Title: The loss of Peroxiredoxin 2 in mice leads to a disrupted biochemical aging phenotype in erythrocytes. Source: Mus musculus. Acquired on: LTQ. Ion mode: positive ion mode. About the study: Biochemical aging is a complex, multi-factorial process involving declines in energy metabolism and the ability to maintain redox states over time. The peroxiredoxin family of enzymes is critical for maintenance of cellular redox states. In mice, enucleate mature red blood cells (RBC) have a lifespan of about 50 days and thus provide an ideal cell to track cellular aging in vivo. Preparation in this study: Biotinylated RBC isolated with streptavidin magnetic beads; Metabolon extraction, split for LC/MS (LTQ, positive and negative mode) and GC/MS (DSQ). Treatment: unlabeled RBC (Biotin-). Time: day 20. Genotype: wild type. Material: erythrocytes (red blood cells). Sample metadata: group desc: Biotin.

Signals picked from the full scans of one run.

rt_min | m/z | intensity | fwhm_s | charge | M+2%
6.32 | 231.1 | 2.8e4 | 13 | - | -
6.32 | 342.9 | 1.6e4 | 7 | - | -
6.32 | 375.6 | 1.1e4 | 2 | - | -
6.33 | 212.1 | 4.3e4 | 11 | - | -
6.33 | 244.1 | 3.0e4 | 10 | - | -
6.33 | 295.9 | 2.9e4 | 12 | - | -
6.33 | 274.1 | 2.3e4 | 12 | - | -
6.33 | 807.9 | 1.1e4 | 3 | - | -
6.33 | 171.2 | 6.2e4 | 19 | - | -
6.33 | 220.1 | 3.6e4 | 16 | - | -
6.33 | 237.1 | 2.5e4 | 13 | - | -
6.33 | 215.1 | 2.4e4 | 14 | - | -
6.33 | 228.1 | 2.3e4 | 6 | - | -
6.33 | 316.0 | 1.9e4 | 4 | - | -
6.33 | 303.0 | 1.6e4 | 10 | - | -
6.33 | 424.1 | 1.3e4 | 2 | - | -
6.33 | 502.1 | 1.1e4 | 5 | - | -
6.34 | 186.1 | 6.9e4 | 34 | - | -
6.34 | 256.2 | 3.4e4 | 10 | - | -
6.34 | 286.1 | 2.7e4 | 11 | - | -
6.34 | 230.1 | 2.4e4 | 20 | - | -
6.34 | 322.4 | 2.0e4 | 4 | - | -
6.35 | 409.5 | 4.1e4 | 2 | - | -
6.35 | 216.1 | 2.6e4 | 14 | - | -
6.35 | 372.9 | 1.2e4 | 3 | - | -
6.35 | 430.1 | 1.1e4 | 2 | - | -
6.35 | 336.2 | 3.5e4 | 2 | - | -
6.35 | 242.1 | 1.8e4 | 15 | - | -
6.35 | 314.4 | 1.6e4 | 3 | - | -
6.35 | 275.1 | 1.2e4 | 8 | - | -
6.35 | 388.1 | 1.1e4 | 2 | - | -
6.36 | 311.9 | 1.9e4 | 5 | - | -
6.37 | 193.2 | 4.5e4 | 15 | - | -
6.37 | 326.4 | 2.0e4 | 4 | - | -
6.37 | 298.0 | 3.8e4 | 9 | - | -
6.37 | 805.9 | 3.7e4 | 3 | - | -
6.37 | 287.0 | 2.6e4 | 9 | - | -
6.37 | 254.1 | 2.5e4 | 9 | - | -
6.37 | 368.5 | 1.6e4 | 4 | - | -
6.37 | 357.0 | 1.1e4 | 6 | - | -
6.38 | 526.2 | 3.9e4 | 10 | - | -
6.38 | 245.1 | 3.2e4 | 10 | - | -
6.38 | 338.9 | 1.6e4 | 7 | - | -
6.38 | 390.5 | 1.4e4 | 4 | - | -
6.38 | 343.8 | 1.3e4 | 4 | - | -
6.39 | 359.2 | 6.8e4 | 3 | - | -
6.39 | 217.1 | 6.2e4 | 18 | - | -
6.39 | 375.3 | 6.1e4 | 2 | 1 | -
6.39 | 273.1 | 4.3e4 | 2 | - | -
6.39 | 433.2 | 3.4e4 | 2 | 1 | -
6.39 | 259.2 | 3.1e4 | 3 | - | -
6.39 | 261.0 | 2.9e4 | 3 | - | -
6.39 | 233.1 | 2.8e4 | 11 | - | -
6.39 | 453.5 | 1.8e4 | 1 | - | -
6.39 | 447.4 | 1.6e4 | 3 | - | -
6.39 | 319.2 | 1.6e4 | 4 | - | -
6.39 | 422.3 | 1.2e4 | 2 | - | -
6.39 | 377.7 | 1.1e4 | 5 | - | -
6.39 | 351.1 | 1.0e4 | 2 | - | -
6.39 | 309.0 | 2.7e4 | 10 | - | -
6.39 | 309.9 | 1.9e4 | 11 | - | -
6.39 | 408.5 | 1.8e4 | 6 | - | -
6.39 | 349.1 | 1.2e4 | 4 | - | -
6.39 | 362.2 | 1.1e4 | 4 | - | -
6.40 | 253.1 | 2.2e4 | 23 | - | -
6.40 | 276.0 | 1.6e4 | 7 | - | -
6.40 | 315.1 | 1.6e4 | 9 | - | -
6.40 | 321.1 | 1.3e4 | 4 | - | -
6.41 | 370.3 | 1.8e4 | 9 | - | -
6.41 | 405.2 | 1.1e4 | 3 | - | -
6.41 | 124.1 | 7.4e4 | 28 | - | -
6.41 | 184.1 | 7.1e4 | 15 | - | -
6.41 | 136.2 | 7.1e4 | 14 | - | -
6.41 | 170.1 | 5.8e4 | 11 | - | -
6.41 | 183.1 | 5.2e4 | 20 | - | -
6.41 | 210.9 | 4.4e4 | 23 | - | -
6.41 | 100.2 | 3.8e4 | 17 | - | -
6.41 | 188.0 | 3.5e4 | 5 | - | -
6.41 | 134.2 | 3.1e4 | 11 | - | -
6.41 | 138.2 | 3.1e4 | 12 | - | -
6.41 | 214.1 | 2.8e4 | 11 | - | -
6.41 | 453.9 | 2.2e4 | 2 | - | -
6.41 | 238.1 | 1.9e4 | 4 | - | -
6.41 | 266.0 | 1.8e4 | 5 | - | -
6.42 | 147.1 | 8.4e4 | 37 | - | -
6.42 | 130.2 | 6.9e4 | 2 | - | -
6.42 | 116.1 | 6.7e4 | 2 | - | -
6.42 | 128.2 | 6.4e4 | 2 | - | -
6.42 | 126.2 | 6.4e4 | 2 | - | -
6.42 | 131.1 | 6.0e4 | 2 | - | -
6.42 | 144.1 | 5.9e4 | 2 | - | -
6.42 | 114.2 | 5.6e4 | 31 | - | -
6.42 | 143.1 | 5.6e4 | 2 | - | -
6.42 | 123.2 | 5.6e4 | 9 | - | -
6.42 | 145.1 | 5.4e4 | 7 | - | -
6.42 | 115.2 | 5.2e4 | 2 | - | -
6.42 | 132.2 | 4.2e4 | 2 | - | -
6.42 | 159.1 | 4.0e4 | 2 | - | -
6.42 | 255.1 | 4.0e4 | 7 | - | -
6.42 | 146.2 | 3.8e4 | 7 | - | -
